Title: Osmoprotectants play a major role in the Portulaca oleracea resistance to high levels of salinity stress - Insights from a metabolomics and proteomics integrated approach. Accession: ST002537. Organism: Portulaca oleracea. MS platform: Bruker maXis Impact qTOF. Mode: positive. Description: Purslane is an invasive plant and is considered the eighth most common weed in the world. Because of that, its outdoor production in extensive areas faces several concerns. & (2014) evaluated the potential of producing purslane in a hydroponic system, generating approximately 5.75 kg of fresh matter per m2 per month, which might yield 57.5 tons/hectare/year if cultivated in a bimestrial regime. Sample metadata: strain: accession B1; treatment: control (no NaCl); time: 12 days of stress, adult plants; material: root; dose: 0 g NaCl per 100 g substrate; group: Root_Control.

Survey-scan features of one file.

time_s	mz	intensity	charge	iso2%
427	867.6	1.0e3	-	-
428	323.1	2.0e3	-	-
428	797.9	9.4e2	-	-
428	301.1	2.2e3	-	-
429	430.9	9.5e2	-	-
429	360.3	8.7e2	-	-
430	954.7	1.0e3	-	-
430	483.3	9.7e2	-	-
430	308.2	9.5e2	-	-
430	925.7	1.1e3	-	-
430	297.2	8.7e2	-	-
430	984.2	8.3e2	-	-
431	549.4	9.8e2	-	-
431	868.1	9.0e2	-	-
431	424.9	1.2e3	-	-
431	780.6	9.4e2	-	-
432	313.2	8.7e2	-	-
432	700.5	8.4e2	-	-
432	354.3	1.2e3	-	-
432	664.5	1.1e3	-	-
433	762.6	1.9e3	-	-
433	362.9	1.3e3	-	-
433	438.4	1.0e3	-	-
433	839.1	8.9e2	-	-
433	307.0	1.8e3	-	-
433	301.1	1.7e3	-	-
434	327.2	1.8e3	-	-
434	509.8	8.9e2	-	-
435	371.3	2.2e3	-	-
435	971.7	1.0e3	-	-
436	293.2	1.3e3	-	-
436	777.9	1.2e3	-	-
436	835.9	9.6e2	-	-
436	315.2	8.2e2	-	-
436	758.2	1.2e3	-	-
436	781.1	9.9e2	-	-
436	406.3	8.4e2	-	-
436	832.2	8.2e2	-	-
437	301.1	1.5e3	-	-
437	926.2	8.6e2	-	-
437	991.1	9.7e2	-	-
438	1041.7	8.5e2	-	-
439	362.9	1.3e3	-	-
439	297.2	1.0e3	-	-
439	760.2	9.0e2	-	-
439	762.6	1.6e3	-	-
439	739.5	1.3e3	-	-
440	797.2	8.5e2	-	-
440	331.9	8.1e2	-	-
440	327.2	1.7e3	-	-
440	492.9	8.6e2	-	-
441	307.2	2.5e3	-	-
441	301.1	1.4e3	-	-
441	1087.8	8.2e2	-	-
441	816.6	1.0e3	-	-
442	810.1	1.2e3	-	-
442	984.2	9.3e2	-	-
443	1013.2	1.1e3	-	-
443	758.5	9.5e2	-	-
443	836.6	8.5e2	-	-
443	430.9	1.3e3	-	-
443	897.1	9.7e2	-	-
443	378.9	9.5e2	-	-
443	797.9	9.1e2	-	-
443	913.7	8.4e2	-	-
443	836.3	8.2e2	-	-
444	739.2	9.6e2	-	-
444	809.6	8.7e2	-	-
444	367.1	8.5e2	-	-
444	327.0	1.1e3	-	-
444	363.3	9.3e2	-	-
444	955.2	8.9e2	-	-
444	778.6	8.4e2	-	-
444	739.9	8.3e2	-	-
444	1042.2	8.2e2	-	-
445	327.2	1.8e3	-	-
445	797.6	1.1e3	-	-
445	896.6	1.0e3	-	-
445	353.3	9.4e2	-	-
445	301.1	1.6e3	-	-
446	763.6	9.8e2	-	-
446	758.9	9.7e2	-	-
446	433.3	8.7e2	-	-
446	1100.3	9.5e2	-	-
446	838.6	9.5e2	-	-
447	867.6	9.0e2	-	-
447	307.2	2.2e3	-	-
447	762.6	1.8e3	-	-
447	925.7	9.6e2	-	-
448	344.2	9.6e2	-	-
448	339.3	9.4e2	-	-
448	954.7	9.2e2	-	-
448	664.5	8.4e2	-	-
449	777.9	1.2e3	-	-
449	362.9	1.6e3	-	-
450	324.2	8.8e2	-	-
450	781.0	1.0e3	-	-
451	388.2	1.2e3	-	-
451	431.2	1.1e3	-	-
451	331.9	1.0e3	-	-
